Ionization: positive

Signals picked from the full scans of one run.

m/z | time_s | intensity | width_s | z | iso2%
670.621 | 1029 | 2.5e1 | 5 | - | -
584.629 | 1029 | 2.2e1 | 4 | - | -
359.245 | 1029 | 1.5e1 | 3 | - | -
562.545 | 1029 | 4.4e1 | 6 | - | -
522.510 | 1029 | 4.3e1 | 7 | - | -
628.593 | 1029 | 3.7e1 | 6 | - | -
265.971 | 1029 | 2.8e1 | 3 | - | -
685.220 | 1029 | 2.6e1 | 3 | - | -
675.644 | 1029 | 2.4e1 | 4 | - | -
710.675 | 1029 | 2.3e1 | 4 | - | -
544.495 | 1029 | 1.9e1 | 4 | - | -
697.670 | 1029 | 1.5e1 | 3 | - | -
331.218 | 1029 | 1.3e1 | 6 | - | -
633.609 | 1030 | 3.9e1 | 5 | - | -
520.502 | 1030 | 2.7e1 | 7 | - | -
573.511 | 1030 | 2.6e1 | 6 | - | -
659.653 | 1030 | 2.4e1 | 6 | - | -
103.136 | 1030 | 7.1e0 | 5 | - | -
531.394 | 1030 | 2.3e1 | 6 | - | -
534.500 | 1031 | 3.7e1 | 3 | - | -
441.308 | 1031 | 3.3e1 | 7 | - | -
612.545 | 1031 | 3.1e1 | 4 | - | -
399.328 | 1031 | 3.0e1 | 3 | - | -
520.493 | 1031 | 2.4e1 | 4 | - | -
158.970 | 1031 | 2.1e1 | 8 | - | -
727.695 | 1031 | 1.2e1 | 4 | - | -
631.609 | 1031 | 2.9e1 | 3 | - | -
617.576 | 1031 | 2.7e1 | 7 | - | -
712.686 | 1031 | 2.3e1 | 8 | - | -
170.102 | 1031 | 1.9e1 | 5 | - | -
595.604 | 1032 | 4.1e1 | 7 | - | -
551.549 | 1032 | 3.9e1 | 5 | - | -
443.346 | 1032 | 3.4e1 | 7 | - | -
616.596 | 1032 | 3.1e1 | 4 | - | -
686.669 | 1032 | 2.9e1 | 14 | - | -
629.579 | 1032 | 2.8e1 | 4 | - | -
547.503 | 1032 | 2.7e1 | 6 | - | -
537.517 | 1032 | 2.5e1 | 2 | - | -
614.573 | 1033 | 4.0e1 | 3 | - | -
526.457 | 1033 | 3.6e1 | 3 | - | -
658.639 | 1033 | 3.1e1 | 2 | - | -
740.722 | 1033 | 1.5e1 | 6 | - | -
548.534 | 1033 | 4.0e1 | 8 | - | -
637.648 | 1033 | 3.6e1 | 7 | - | -
355.298 | 1033 | 3.3e1 | 5 | - | -
585.528 | 1033 | 2.5e1 | 3 | - | -
105.959 | 1033 | 1.1e1 | 5 | - | -
538.547 | 1034 | 4.1e1 | 5 | - | -
635.646 | 1034 | 3.6e1 | 4 | - | -
419.331 | 1034 | 3.5e1 | 6 | - | -
553.572 | 1034 | 3.2e1 | 4 | - | -
600.551 | 1034 | 3.2e1 | 11 | - | -
522.518 | 1034 | 3.0e1 | 4 | - | -
642.616 | 1034 | 2.8e1 | 8 | - | -
498.516 | 1034 | 2.5e1 | 7 | - | -
661.646 | 1034 | 2.4e1 | 4 | - | -
719.725 | 1034 | 2.2e1 | 2 | - | -
556.608 | 1034 | 2.1e1 | 4 | - | -
715.692 | 1034 | 1.6e1 | 3 | - | -
726.720 | 1034 | 1.5e1 | 6 | - | -
621.622 | 1034 | 4.3e1 | 5 | - | -
551.541 | 1034 | 3.8e1 | 3 | - | -
706.723 | 1034 | 3.8e1 | 4 | - | -
714.701 | 1034 | 3.3e1 | 4 | - | -
494.492 | 1034 | 2.3e1 | 6 | - | -
627.567 | 1034 | 2.2e1 | 3 | - | -
484.503 | 1034 | 2.0e1 | 8 | - | -
519.479 | 1034 | 1.6e1 | 10 | - | -
111.022 | 1034 | 1.0e1 | 12 | - | -
362.936 | 1034 | 7.6e0 | 3 | - | -
581.582 | 1035 | 4.2e1 | 7 | - | -
656.622 | 1035 | 2.8e1 | 5 | - | -
613.559 | 1035 | 2.2e1 | 5 | - | -
504.451 | 1035 | 1.5e1 | 4 | - | -
414.285 | 1035 | 1.0e1 | 9 | - | -
605.585 | 1035 | 4.2e1 | 4 | - | -
682.656 | 1035 | 2.4e1 | 7 | - | -
671.633 | 1035 | 2.2e1 | 4 | - | -
467.437 | 1035 | 1.3e1 | 5 | - | -
541.442 | 1035 | 7.1e0 | 4 | - | -
526.548 | 1036 | 3.8e1 | 18 | - | -
629.588 | 1036 | 2.5e1 | 3 | - | -
613.544 | 1036 | 2.0e1 | 5 | - | -
215.132 | 1036 | 1.8e1 | 3 | - | -
229.151 | 1036 | 1.5e1 | 5 | - | -
492.463 | 1036 | 1.5e1 | 2 | - | -
477.413 | 1036 | 9.1e0 | 6 | - | -
429.330 | 1036 | 9.1e0 | 5 | - | -
595.595 | 1036 | 4.1e1 | 3 | - | -
550.534 | 1036 | 3.8e1 | 3 | - | -
217.108 | 1036 | 2.7e1 | 4 | - | -
586.541 | 1036 | 2.4e1 | 5 | - | -
250.187 | 1036 | 1.4e1 | 4 | - | -
524.533 | 1037 | 3.9e1 | 7 | - | -
647.638 | 1037 | 3.9e1 | 6 | - | -
633.620 | 1037 | 3.4e1 | 5 | - | -
547.490 | 1037 | 2.9e1 | 6 | - | -
579.571 | 1037 | 4.3e1 | 3 | - | -
103.963 | 1037 | 2.4e1 | 5 | - | -
517.451 | 1037 | 1.1e1 | 6 | - | -
570.608 | 1038 | 3.4e1 | 7 | - | -
756.716 | 1038 | 1.6e1 | 2 | - | -
647.623 | 1038 | 3.5e1 | 6 | - | -
521.491 | 1038 | 2.5e1 | 8 | - | -
685.659 | 1038 | 1.8e1 | 4 | - | -
603.578 | 1039 | 3.4e1 | 7 | - | -
560.529 | 1039 | 3.2e1 | 6 | - | -
565.552 | 1039 | 3.2e1 | 5 | - | -
522.508 | 1039 | 2.9e1 | 3 | - | -
561.524 | 1039 | 2.6e1 | 5 | - | -
670.627 | 1039 | 2.4e1 | 4 | - | -
684.648 | 1039 | 1.8e1 | 3 | - | -
265.977 | 1039 | 3.5e1 | 4 | - | -
539.545 | 1039 | 2.7e1 | 5 | - | -
215.136 | 1039 | 2.5e1 | 3 | - | -
129.993 | 1039 | 2.2e1 | 26 | - | -
581.591 | 1040 | 4.1e1 | 6 | - | -
644.617 | 1040 | 3.7e1 | 8 | - | -
678.687 | 1040 | 3.7e1 | 3 | - | -
226.960 | 1040 | 3.5e1 | 13 | - | -
599.543 | 1040 | 2.9e1 | 4 | - | -
523.510 | 1040 | 2.3e1 | 9 | - | -
545.482 | 1040 | 1.8e1 | 6 | - | -
567.581 | 1040 | 3.4e1 | 10 | - | -
688.681 | 1040 | 3.4e1 | 6 | - | -
339.351 | 1040 | 2.7e1 | 9 | - | -
533.492 | 1040 | 2.2e1 | 6 | - | -
173.086 | 1040 | 1.1e1 | 8 | - | -
764.758 | 1040 | 7.7e0 | 4 | - | -
619.601 | 1041 | 4.3e1 | 7 | - | -
672.646 | 1041 | 3.3e1 | 3 | - | -
559.525 | 1041 | 2.9e1 | 6 | - | -
505.460 | 1041 | 1.4e1 | 5 | - | -
149.028 | 1041 | 1.0e1 | 4 | - | -
413.277 | 1041 | 3.7e1 | 9 | - | -
217.114 | 1041 | 2.2e1 | 8 | - | -
719.720 | 1041 | 1.3e1 | 6 | - | -
273.183 | 1042 | 4.1e1 | 5 | - | -
617.580 | 1042 | 3.4e1 | 4 | - | -
584.618 | 1042 | 2.8e1 | 6 | - | -
714.682 | 1042 | 2.7e1 | 4 | - | -
677.656 | 1042 | 2.6e1 | 3 | - | -
562.549 | 1042 | 4.3e1 | 11 | - | -
567.565 | 1042 | 4.1e1 | 6 | - | -
623.631 | 1042 | 3.8e1 | 5 | - | -
621.631 | 1042 | 3.8e1 | 3 | - | -
524.523 | 1042 | 3.7e1 | 14 | - | -
675.663 | 1042 | 2.7e1 | 6 | - | -
158.969 | 1042 | 2.2e1 | 2 | - | -
729.684 | 1042 | 1.9e1 | 3 | - | -
488.386 | 1042 | 1.8e1 | 5 | - | -
697.653 | 1042 | 1.2e1 | 5 | - | -
538.550 | 1043 | 4.3e1 | 13 | - | -
603.564 | 1043 | 4.1e1 | 8 | - | -
577.550 | 1043 | 3.5e1 | 6 | - | -
561.516 | 1043 | 2.4e1 | 6 | - | -
391.306 | 1043 | 1.7e1 | 5 | - | -
716.720 | 1043 | 3.0e1 | 6 | - | -
656.608 | 1043 | 2.4e1 | 8 | - | -
544.503 | 1043 | 1.3e1 | 3 | - | -
182.199 | 1044 | 4.1e1 | 9 | - | -
702.678 | 1044 | 3.5e1 | 5 | - | -
633.605 | 1044 | 3.1e1 | 3 | - | -
730.710 | 1044 | 2.6e1 | 4 | - | -
124.095 | 1044 | 1.1e1 | 8 | - | -
581.577 | 1045 | 3.4e1 | 4 | - | -
549.516 | 1045 | 2.8e1 | 9 | - | -
355.295 | 1045 | 2.4e1 | 8 | - | -
547.498 | 1045 | 2.4e1 | 3 | - | -
102.091 | 1045 | 1.5e1 | 4 | - | -
621.616 | 1045 | 4.1e1 | 4 | - | -
656.622 | 1045 | 3.2e1 | 4 | - | -
645.630 | 1045 | 2.7e1 | 11 | - | -
215.130 | 1045 | 2.6e1 | 3 | - | -
158.972 | 1045 | 2.5e1 | 2 | - | -
585.524 | 1045 | 2.3e1 | 5 | - | -
724.672 | 1045 | 1.3e1 | 3 | - | -
673.655 | 1046 | 2.6e1 | 3 | - | -
508.491 | 1046 | 2.4e1 | 6 | - | -
651.568 | 1046 | 1.3e1 | 5 | - | -
304.984 | 1046 | 1.1e1 | 5 | - | -
149.938 | 1046 | 1.0e1 | 4 | - | -
217.110 | 1046 | 2.8e1 | 6 | - | -
520.496 | 1046 | 2.7e1 | 11 | - | -
481.464 | 1046 | 1.2e1 | 7 | - | -
562.540 | 1047 | 4.3e1 | 3 | - | -
546.511 | 1047 | 2.5e1 | 8 | - | -
511.506 | 1047 | 2.5e1 | 8 | - | -
657.620 | 1047 | 2.4e1 | 10 | - | -
597.514 | 1047 | 1.1e1 | 4 | - | -
486.510 | 1047 | 1.1e1 | 4 | - | -
588.549 | 1047 | 3.9e1 | 12 | - | -
671.643 | 1047 | 2.1e1 | 4 | - | -
301.149 | 1047 | 1.0e1 | 5 | - | -
595.605 | 1048 | 4.4e1 | 7 | - | -
510.509 | 1048 | 3.6e1 | 8 | - | -
661.661 | 1048 | 2.6e1 | 5 | - | -
625.657 | 1048 | 2.4e1 | 9 | - | -
530.481 | 1048 | 1.8e1 | 8 | - | -
365.902 | 1048 | 1.0e1 | 5 | - | -
